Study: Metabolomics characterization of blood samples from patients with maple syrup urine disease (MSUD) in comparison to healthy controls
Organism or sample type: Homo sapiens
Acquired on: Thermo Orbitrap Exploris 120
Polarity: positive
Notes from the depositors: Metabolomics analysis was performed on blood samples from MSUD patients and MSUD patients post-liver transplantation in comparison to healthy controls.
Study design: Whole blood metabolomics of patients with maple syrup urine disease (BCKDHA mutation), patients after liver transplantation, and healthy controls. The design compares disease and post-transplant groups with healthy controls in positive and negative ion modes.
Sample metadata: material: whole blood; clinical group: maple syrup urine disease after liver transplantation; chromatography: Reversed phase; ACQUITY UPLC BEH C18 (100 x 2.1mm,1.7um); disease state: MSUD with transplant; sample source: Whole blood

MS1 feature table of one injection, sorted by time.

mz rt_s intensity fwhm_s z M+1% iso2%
208.039 219 2.6e5 2 - - -
121.023 219 2.6e5 2 - - -
111.969 219 1.8e5 2 - - -
130.035 219 1.8e5 2 - - -
119.514 219 1.6e5 3 - - -
119.014 220 1.3e6 3 - - -
195.993 220 1.0e6 4 - - -
779.884 220 6.5e5 2 - - -
857.871 220 4.8e5 2 - - -
714.393 220 4.3e5 2 - - -
178.991 220 4.2e5 5 - - -
108.023 220 3.4e5 4 - - -
266.938 220 3.2e5 4 - - -
881.756 220 2.4e5 2 - - -
131.055 220 2.4e5 2 - - -
857.972 220 2.2e5 2 - - -
158.972 220 2.2e5 2 - - -
104.507 220 1.5e5 2 - - -
89.008 220 1.1e6 3 - - -
952.745 220 5.1e5 4 - - -
115.016 220 2.9e5 2 - - -
181.996 220 1.7e5 3 - - -
103.508 220 2.3e5 3 - - -
177.087 220 2.2e5 5 - - -
288.004 220 1.9e5 3 - - -
857.772 220 5.1e5 3 - - -
282.910 220 2.8e5 5 - - -
190.979 220 2.3e5 5 - - -
192.976 220 1.4e5 3 - - -
191.001 220 1.3e5 5 - - -
126.972 221 7.3e5 6 - - -
149.988 221 2.6e5 5 - - -
93.504 221 2.0e5 4 - - -
167.999 221 1.2e6 6 - - -
116.524 221 7.1e5 5 - - -
105.016 221 2.3e5 4 - - -
138.480 221 1.7e5 9 - - -
715.228 221 1.7e5 2 - - -
932.824 221 1.5e5 2 - - -
125.530 222 3.2e5 4 - - -
307.083 222 2.9e5 8 - - -
83.060 222 2.5e5 21 - - -
173.030 222 3.0e5 13 - - -
659.594 223 4.0e5 1 - - -
199.029 223 1.4e5 13 - - -
905.006 223 1.1e5 1 - - -
99.014 224 2.9e5 2 - - -
349.054 224 2.1e5 18 - - -
953.079 224 2.2e5 3 - - -
176.013 224 2.0e5 20 - - -
953.190 224 1.5e5 7 - - -
132.004 224 1.4e5 14 - - -
99.014 225 2.7e5 2 - - -
176.010 225 1.2e5 12 - - -
779.793 225 7.9e5 13 - - -
158.003 225 7.3e5 20 - - -
486.961 225 9.6e4 14 - - -
779.246 226 3.3e5 2 - - -
342.015 226 2.1e5 6 - - -
172.956 226 2.1e5 7 - - -
659.517 226 1.7e5 5 - - -
175.012 226 2.6e5 16 - - -
381.986 226 1.2e5 4 - - -
780.157 227 2.1e5 1 - - -
112.021 227 1.8e5 11 - - -
349.018 227 1.6e5 29 - - -
933.118 227 9.8e4 2 - - -
90.008 227 9.6e4 2 - - -
952.968 227 3.4e5 15 - - -
714.393 227 3.2e5 6 - - -
201.976 227 1.5e5 3 - - -
184.003 227 1.4e5 2 - - -
660.211 227 1.0e5 9 - - -
952.522 227 5.9e5 12 - - -
659.902 227 5.3e5 11 - - -
344.014 227 2.5e5 25 - - -
302.020 228 1.6e5 21 - - -
90.008 228 1.1e5 4 - - -
714.727 228 9.2e5 12 - - -
779.337 228 7.8e5 8 - - -
659.979 228 4.1e5 9 - - -
94.547 228 1.2e5 8 - - -
857.471 228 8.2e5 14 - - -
91.006 228 3.0e5 12 - - -
953.301 228 1.0e5 4 - - -
347.013 229 4.2e5 25 - - -
99.014 229 2.3e5 3 - - -
857.270 229 6.9e5 13 - - -
952.634 229 6.5e5 9 - - -
100.011 229 1.4e6 15 - - -
779.701 229 9.1e5 11 - - -
714.894 229 7.7e5 11 - - -
779.884 230 6.0e5 9 - - -
157.989 230 4.3e5 14 - - -
779.975 230 3.8e5 9 - - -
116.962 230 1.5e5 14 - - -
99.014 230 1.8e5 1 - - -
660.134 230 1.7e5 9 - - -
779.428 230 9.4e5 10 - - -
659.671 230 4.5e5 8 - - -
